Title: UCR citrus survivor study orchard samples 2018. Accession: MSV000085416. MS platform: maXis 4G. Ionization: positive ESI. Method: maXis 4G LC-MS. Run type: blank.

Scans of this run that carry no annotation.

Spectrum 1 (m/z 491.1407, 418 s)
80.9470	84
97.0669	89
149.0067	96
187.0456	128
199.0693	101
219.0626	104
226.0647	75
234.1115	82
245.0140	77
251.0653	265
259.0978	171
265.0830	999
266.0819	111
267.1006	253
272.0408	82
272.9991	82
281.0716	106
283.0164	77
285.1099	77
290.0862	84
303.0598	72
345.2545	94
360.8923	96
378.1079	72
379.2201	79
386.1061	183
388.1005	79
401.1188	84
405.0919	111
413.0245	70
416.1698	89
426.9771	77
429.1183	72
470.1110	94
489.1712	77
491.1438	72

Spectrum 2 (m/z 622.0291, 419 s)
163.1425	80
199.0776	83
210.9174	67
227.9283	111
229.0853	123
243.9562	71
251.0696	141
252.9757	63
259.0993	72
266.0516	67
271.0978	82
281.0752	98
285.0401	69
296.0820	62
298.1292	62
305.1008	92
313.8222	92
365.1058	91
369.2418	67
371.1035	74
385.6976	80
386.7891	67
389.0718	76
395.0576	98
401.1519	63
425.2104	72
444.0344	63
486.1007	71
498.6078	69
503.0540	111
506.1574	76
511.9797	63
558.0199	74
565.3360	111
619.3717	80
622.0273	999

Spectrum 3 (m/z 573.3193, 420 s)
81.0330	155
84.9589	113
95.0843	127
99.0374	113
119.0851	108
125.0586	221
127.8844	113
197.0851	100
200.1129	102
219.0939	100
243.1646	188
252.0780	152
253.1360	155
259.1067	172
266.0982	138
269.1377	100
286.9581	105
303.0066	133
311.1252	105
311.8512	113
319.1776	119
319.2241	210
325.0166	125
335.0302	102
343.0520	230
345.2406	999
346.2355	232
349.1391	999
350.1460	155
361.0496	177
379.0675	194
380.0753	315
410.8681	125
480.0957	116
553.2867	152
571.1556	113

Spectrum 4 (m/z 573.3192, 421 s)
81.0301	50
119.0817	54
125.0548	109
128.9757	50
204.9836	77
223.0941	60
225.1417	60
228.0794	99
229.0844	146
241.0185	55
243.1725	290
251.0664	109
253.0924	55
253.1418	53
255.1213	53
275.0745	62
285.0471	64
303.0058	53
313.2204	64
339.0316	67
343.2261	67
345.2418	645
346.2489	102
349.0651	53
349.1401	999
350.1431	117
361.0642	71
362.0592	84
364.2159	53
379.0712	70
452.5278	62
521.7241	54
551.1047	51
558.9458	54
570.9890	55
571.1077	57

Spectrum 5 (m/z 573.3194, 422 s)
81.0325	126
95.0835	72
119.0805	68
125.0567	445
139.1152	63
166.0334	61
183.1094	91
193.0289	61
204.8878	68
204.9359	70
227.1812	68
243.1719	466
251.0777	95
253.1459	75
259.0468	70
266.0631	65
315.1095	63
321.0343	68
327.1587	59
331.0524	95
343.0349	68
345.2435	732
346.2461	97
349.1406	999
350.1454	145
361.0585	287
362.1712	66
379.0777	108
397.6783	88
439.0481	66
451.6516	57
457.5359	63
513.3256	65
532.6521	74
555.2971	63
571.1290	72

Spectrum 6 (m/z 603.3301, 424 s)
81.0298	95
84.9613	32
125.0566	102
210.9733	33
243.1707	271
244.1796	44
245.9949	32
251.9685	40
264.0549	43
266.0747	31
277.1753	36
280.1378	30
281.0803	102
282.0173	32
282.0872	33
283.9804	40
290.0711	40
293.0218	32
330.9140	53
345.0593	30
345.2419	803
346.2398	175
349.0911	31
349.1415	999
350.1472	131
358.1067	33
363.2429	43
365.2313	41
366.1074	48
373.9635	43
379.0742	67
579.1455	40

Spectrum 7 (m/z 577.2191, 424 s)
81.0317	68
90.9789	38
107.0826	42
135.1136	42
136.1241	47
163.1494	38
169.0166	48
178.8866	38
181.0910	44
195.1050	50
222.9029	38
223.1013	42
253.1064	45
265.0379	39
285.8516	38
289.0438	38
295.0055	38
316.8770	40
321.1455	104
321.2411	68
331.0475	44
335.1070	40
337.2055	111
339.9053	40
341.0332	46
345.2395	122
346.2469	86
347.0436	61
347.2426	41
349.1407	999
350.1454	275
352.1507	41
366.9955	49
390.1659	41
408.4436	40
575.2681	67

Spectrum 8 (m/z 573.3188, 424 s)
80.9504	55
81.0306	182
123.0799	48
125.0566	48
148.9975	54
184.1011	50
223.0030	57
227.0391	48
229.9666	64
243.0595	51
243.1731	215
251.0696	90
253.1278	65
269.1186	54
270.0540	55
272.1243	54
277.1077	54
303.0519	75
308.0515	50
312.2069	48
313.0519	70
332.0523	48
336.0223	70
343.0418	67
345.0486	65
345.2400	684
346.2396	158
349.1430	999
350.1472	87
379.0656	122
384.1026	73
387.0787	70
426.0491	73
525.0319	50
549.1094	68
571.1201	73

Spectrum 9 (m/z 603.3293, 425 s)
81.0326	157
133.1009	43
243.1704	222
244.1734	40
271.1709	31
279.1186	53
280.1287	35
281.0791	86
282.0819	38
283.1200	43
315.0590	31
345.2394	677
345.9942	36
346.2470	88
347.2503	51
349.1422	999
350.1463	192
370.0963	31
379.0641	33
379.0954	33
386.1106	57
446.7029	31

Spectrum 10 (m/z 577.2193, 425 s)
244.1769	35
247.0840	32
251.0652	60
303.0760	31
323.1467	31
337.1918	38
339.1267	41
345.2389	174
347.2082	33
349.1425	999
350.1430	236
462.8933	31

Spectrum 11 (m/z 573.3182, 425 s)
81.0329	154
105.0762	58
107.0840	71
119.0159	61
125.0564	120
133.0989	119
141.0697	75
149.1365	71
150.0436	68
183.0942	66
192.0984	61
212.0888	58
223.0623	70
243.1754	266
251.0061	58
268.8798	61
269.1503	87
281.0768	63
281.0979	64
292.9793	64
299.1080	78
305.9901	58
307.6933	58
328.1102	78
332.0282	70
339.0291	88
345.2392	648
346.1158	75
346.2227	87
346.2514	131
349.1097	103
349.1417	999
350.1538	117
379.0818	63
415.1612	68
466.2244	85

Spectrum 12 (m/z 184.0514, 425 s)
84.9613	271
97.9701	194
113.9664	341
116.0024	271
142.0844	217
143.0256	372
143.9606	163
148.0463	217
151.0946	101
152.0321	999
153.9480	217
155.1105	256
156.0928	186
160.0439	341
161.0366	527
161.9602	93
162.9249	279
163.0334	418
170.0407	263
177.0506	294
182.0569	186
182.1001	209

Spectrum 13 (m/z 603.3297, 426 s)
81.0313	132
125.0576	82
144.0738	39
183.1002	71
243.1734	166
244.1692	37
281.0803	139
345.2404	610
346.2444	65
349.1413	999
350.1420	76
360.0981	32
386.1087	59
438.1337	32
579.1016	32

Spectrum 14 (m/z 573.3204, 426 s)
81.0307	242
107.0838	57
123.0803	82
125.0570	206
135.1118	60
149.0135	57
167.1049	87
183.0998	60
209.0674	91
243.1720	336
245.0867	90
249.1141	65
251.0670	137
252.0751	101
253.1040	57
262.0154	60
273.0798	65
305.0483	69
311.1217	67
312.1862	69
314.2417	67
315.1049	113
319.0596	62
327.1621	64
343.2170	67
345.2392	860
346.2476	181
349.1417	999
350.1474	147
361.0619	145
374.1567	57
379.0667	82
384.8327	57
425.1400	67
462.1132	65
463.5471	65

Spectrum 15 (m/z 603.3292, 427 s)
81.0305	120
125.0560	83
223.0951	33
236.0881	33
243.1727	247
246.1305	30
272.0751	30
280.1355	32
281.0797	129
345.2412	930
346.2439	144
349.1420	999
350.1452	90
361.0948	30
375.0838	41
386.1069	37
390.1731	46
491.1406	33

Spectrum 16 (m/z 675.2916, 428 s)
81.0325	36
84.9603	38
107.0854	53
125.0557	59
152.0275	34
171.0582	30
173.9829	32
199.1004	34
243.1778	44
250.9570	39
290.0797	30
345.2426	118
349.1422	999
350.1458	345
351.1671	38
352.3132	62
396.0659	31
404.6568	33
411.1172	30

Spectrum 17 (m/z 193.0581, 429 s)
107.0494	203
128.9496	282
133.9600	181
134.0158	239
135.0413	659
135.1196	195
137.0678	246
140.9854	246
143.0237	333
151.0387	304
152.0267	311
155.9726	195
161.0336	753
163.9982	181
164.0337	123
165.0717	427
169.0171	203
170.0405	999
179.0491	927
181.2152	239
193.0569	565

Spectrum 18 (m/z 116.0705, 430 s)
102.9517	98
108.0637	131
116.0705	999

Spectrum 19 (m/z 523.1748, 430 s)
95.0470	75
123.0441	121
133.1020	92
141.0250	125
163.1510	73
170.0791	77
193.0816	73
201.9475	73
221.1151	79
229.0891	121
262.9237	85
264.0873	79
264.1954	71
265.0845	999
266.8882	73
267.0968	337
277.0699	83
281.0525	139
281.0804	943
293.2090	77
293.2395	87
294.0807	77
295.1149	77
299.0862	133
303.0564	104
315.1121	127
334.0699	75
340.3046	83
355.1748	85
378.0979	77
394.1358	81
399.0437	69
405.0819	77
420.1513	92
477.9645	69
520.5431	77

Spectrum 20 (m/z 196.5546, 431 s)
89.9620	72
99.0804	137
115.9595	82
127.0554	72
129.0735	70
130.0726	90
133.0143	102
134.0196	340
142.0488	95
143.0255	182
143.0844	65
144.0282	105
152.0287	587
152.1721	97
161.0352	237
161.0960	105
163.0307	127
168.0616	95
170.0416	999
170.0849	80
171.0445	87
172.9799	75
173.0168	90
175.0079	67
175.1538	115
176.0376	240
179.0448	582
182.0500	250
184.0562	110
185.0636	107
193.0574	157

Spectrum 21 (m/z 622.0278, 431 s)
123.0403	59
125.0579	65
136.9184	78
147.1257	59
154.9150	59
186.9600	57
189.0530	74
200.9748	98
210.9285	57
229.9233	82
232.9296	57
238.8275	74
258.0791	70
258.9854	65
279.1133	63
281.0701	86
281.0950	66
297.0593	82
297.8622	65
299.1617	107
303.0117	72
304.0270	68
317.0225	68
319.9670	59
323.1365	66
329.9617	70
350.1481	65
361.2444	121
362.2398	61
407.2310	78
460.0467	84
497.5861	65
540.0151	88
583.0640	90
607.5330	86
622.0311	999

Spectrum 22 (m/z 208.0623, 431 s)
84.9600	613
125.9871	439
127.9792	303
128.9877	318
143.9969	840
147.0215	265
148.0002	189
149.0206	303
151.0343	265
158.0320	272
159.0274	189
167.0347	272
176.0447	999
179.1440	242
180.7854	106
182.0290	106
185.0483	288
190.1714	257
199.0583	500

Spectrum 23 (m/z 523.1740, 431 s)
160.1257	95
175.0409	84
185.0635	120
197.0789	95
200.0827	75
223.1316	84
265.0847	999
266.0888	90
267.0976	319
281.0779	461
282.0489	86
282.0870	77
289.0027	72
290.0919	77
296.0208	86
296.0793	106
296.1282	81
297.0507	108
299.1020	156
306.1084	192
311.1970	131
313.1393	113
326.0137	93
339.2316	79
361.0551	84
366.1464	81
378.1240	111
387.1018	77
401.1173	75
411.0848	79
415.1035	90
416.1163	75
421.9567	77
454.9696	95
485.0916	95
521.1301	97

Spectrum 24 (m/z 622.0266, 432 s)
135.0790	85
153.0253	94
172.9455	80
173.9655	118
177.9721	116
188.9208	80
207.0348	83
210.0917	99
239.0649	97
248.9073	94
261.0505	85
267.0602	83
269.1336	78
287.0673	78
293.1031	128
293.1897	99
295.1331	78
297.1490	87
319.2274	85
345.1196	120
365.1305	104
366.9330	87
379.9861	85
384.1184	106
386.1363	128
393.9715	113
396.0990	94
401.1100	118
466.9330	80
476.0659	137
496.1872	104
506.1392	83
531.9496	85
539.9993	128
550.0662	83
622.0264	999

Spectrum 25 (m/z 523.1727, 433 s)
97.0639	136
123.0384	86
127.0765	119
140.9310	103
176.0400	100
203.1812	83
227.0736	89
229.0884	89
237.0208	136
245.0617	97
264.9923	89
265.0840	999
266.0908	186
267.0698	139
267.1007	341
269.0748	86
270.0244	94
272.0757	200
281.0785	655
282.0819	319
283.0085	105
285.0647	114
294.2093	83
311.9412	119
326.0541	86
361.0215	94
361.0584	100
393.1834	94
401.1187	89
407.0968	122
408.7108	103
410.2143	122
416.0146	94
422.9971	92
438.9880	105
477.1430	94

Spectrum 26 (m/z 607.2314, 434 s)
281.0798	122
345.2406	77
346.2433	114
349.1412	999
350.1469	189

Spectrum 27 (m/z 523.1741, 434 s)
107.0912	124
107.9694	74
131.0746	83
132.9674	74
163.1432	70
195.0327	81
221.0610	81
223.0548	87
229.0888	75
232.9874	68
248.0619	103
265.0522	128
265.0840	999
266.0892	393
266.9327	93
267.1008	418
272.0667	159
281.0779	469
289.0688	72
293.1992	126
295.0797	77
299.0912	105
309.0643	79
309.0915	77
320.8455	68
321.0252	83
357.0747	87
375.0845	112
386.0883	74
388.1214	70
392.1033	75
401.1113	124
411.1324	75
412.1363	87
502.0200	70
507.4824	70

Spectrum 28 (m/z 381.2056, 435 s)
80.9270	76
95.0833	68
137.0793	80
149.0614	64
152.0293	68
165.0518	74
173.0594	76
209.0826	66
229.1011	106
234.9593	64
236.1142	64
245.0822	98
257.0795	72
266.0671	88
271.0961	192
272.1113	106
275.0789	126
287.1124	64
295.0067	64
297.8967	82
306.0087	66
313.1433	999
314.1412	100
315.1478	202
325.9672	98
328.9862	66
332.0671	114
339.0294	108
348.0581	64
350.0922	66
361.0608	68
371.1034	152
379.1474	76
379.2136	90
379.2710	68
381.2082	134

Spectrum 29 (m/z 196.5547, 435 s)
107.9729	75
124.0462	100
128.0650	128
129.0673	128
133.0397	57
134.0187	485
136.0451	75
139.0448	114
143.0304	510
150.0128	189
152.0305	739
153.0686	235
161.0350	999
163.0184	50
165.0222	125
165.0916	150
167.0480	100
169.0659	93
170.0424	945
171.0319	157
172.0394	300
172.0912	118
173.0425	114
178.0256	111
179.0476	546
182.0492	150
183.0747	86
185.0590	314
193.0586	157
194.0541	164

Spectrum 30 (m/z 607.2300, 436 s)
243.1732	49
281.0783	55
299.0934	30
345.2376	61
346.2417	123
349.1417	999
350.1481	232
351.1503	39

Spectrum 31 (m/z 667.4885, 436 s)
81.0298	261
105.0720	117
120.0872	161
125.0555	436
163.1425	158
165.0869	113
189.0526	158
210.8811	130
229.0930	141
243.1734	333
255.8822	117
258.9941	151
281.0753	175
313.0331	110
334.9525	134
338.1364	155
343.1451	110
344.9235	124
345.1906	199
345.2423	999
346.2406	299
349.1408	848
380.0580	124
386.3703	117
401.1135	203
407.7204	110
417.1331	155
420.6508	113
435.1298	141
440.1732	141
447.1555	127
460.8576	110
462.8918	137
498.5097	110
535.9277	110
586.5247	110

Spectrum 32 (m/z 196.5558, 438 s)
86.9784	94
89.9628	151
123.0417	46
125.0148	52
128.9840	41
129.0698	48
131.0081	126
133.0409	83
134.0192	133
136.0485	46
139.0171	70
143.0223	118
150.0123	68
152.0314	999
153.0694	59
155.0281	63
155.0848	83
156.0855	63
161.0354	921
170.0424	547
171.1136	68
173.0399	153
173.0848	70
179.0471	284
179.0728	42
182.0494	522
184.0548	68
186.0686	44
193.0582	290
193.1442	68

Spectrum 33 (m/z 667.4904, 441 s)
77.0363	89
80.9462	106
107.0881	97
113.9864	87
120.9980	108
125.0578	116
133.0562	111
159.0370	92
163.1468	176
193.0838	89
203.1816	95
226.9550	119
227.0662	97
241.2718	106
243.1699	430
250.9151	92
259.0921	198
274.0343	97
282.9710	108
283.0838	108
294.0659	92
297.0420	92
333.0689	122
335.0561	89
345.2399	959
345.7987	95
349.1414	999
365.0521	114
372.6508	92
386.9991	89
411.1023	130
427.0289	92
431.1563	103
437.1015	114
437.2686	89
541.6649	100

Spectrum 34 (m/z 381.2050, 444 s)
90.9756	95
155.0526	123
163.0739	233
175.0363	104
183.1080	104
184.0522	87
189.0534	112
189.0831	112
196.0729	95
204.9909	98
229.0837	129
235.1255	93
237.0323	104
239.0358	93
243.0972	210
250.9037	90
251.0702	174
253.0578	95
255.7724	101
257.0847	342
258.0824	152
259.0975	115
271.0941	283
272.0982	95
274.0258	84
313.1456	999
314.1486	90
315.0565	95
325.0120	93
343.0572	104
361.0560	166
371.1108	314
372.1175	143
379.0702	138
379.2202	87
381.2077	140

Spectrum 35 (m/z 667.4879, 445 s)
123.0793	123
125.0558	79
143.0677	81
152.1510	105
163.1498	158
164.1558	97
175.9400	81
220.1048	97
227.0872	90
239.0336	75
243.1696	209
252.2159	83
266.0669	105
279.0323	101
299.9881	114
315.1624	99
323.0228	79
328.0461	88
330.1104	92
339.1342	75
345.2375	999
347.2416	83
349.1382	382
350.1918	77
367.2526	97
406.2716	83
409.2103	94
430.0155	83
491.0194	77
508.0385	75
519.5883	79
521.0319	86
523.6539	75
574.7773	121
581.2403	81
665.4594	75

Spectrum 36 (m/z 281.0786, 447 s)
90.9794	59
97.1018	40
125.1295	66
141.0252	75
179.1360	96
253.1500	82
258.0814	91
272.0469	77
281.0803	999

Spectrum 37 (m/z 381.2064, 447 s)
123.0830	132
129.0759	136
147.0426	122
159.0820	90
172.9861	115
182.0344	111
187.0056	101
188.0103	108
198.0733	80
203.0289	104
208.0654	94
215.0724	164
217.0448	90
218.1173	181
227.1147	80
229.0546	94
229.0870	390
229.1447	111
230.0531	90
239.0714	90
249.1532	80
256.0682	153
257.0786	999
259.0943	122
266.0632	125
272.1009	87
278.9435	77
286.1497	87
313.1482	766
314.1516	226
362.0694	101
362.0987	129
369.8575	129
371.0950	219
379.0740	132
381.2023	237

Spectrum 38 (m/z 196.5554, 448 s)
89.9623	93
128.0653	88
133.0417	86
134.0190	108
135.0150	105
138.0928	61
139.0372	95
139.0773	69
139.8617	93
143.0268	71
145.0474	66
147.0390	130
150.0115	86
152.0320	238
152.1681	108
161.0350	999
168.0505	149
170.0401	495
173.0458	81
177.0383	56
179.0451	208
182.0523	100
183.0807	56
189.0556	83
193.0556	313

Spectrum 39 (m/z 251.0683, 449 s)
111.1193	108
115.9514	80
123.0808	77
144.9312	62
158.9935	82
179.0671	75
191.0991	36
195.0493	88
195.0673	126
238.0892	90
240.8822	59
251.0683	999

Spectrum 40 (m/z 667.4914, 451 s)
81.0327	87
118.9239	108
125.0561	80
159.0319	73
163.1525	80
177.0443	80
178.0586	85
183.0998	73
211.0632	140
226.9923	73
243.0662	96
260.1432	103
277.0725	78
305.0988	78
311.1277	82
312.0966	82
315.0089	76
343.1759	85
345.2407	999
349.1420	490
350.1472	112
353.0701	85
407.0668	82
415.1056	158
417.1060	133
422.2297	89
435.1182	92
437.1848	96
450.1424	92
454.0118	80
473.0666	89
497.7570	103
511.4449	82
542.1002	76
570.1405	101
617.1362	76
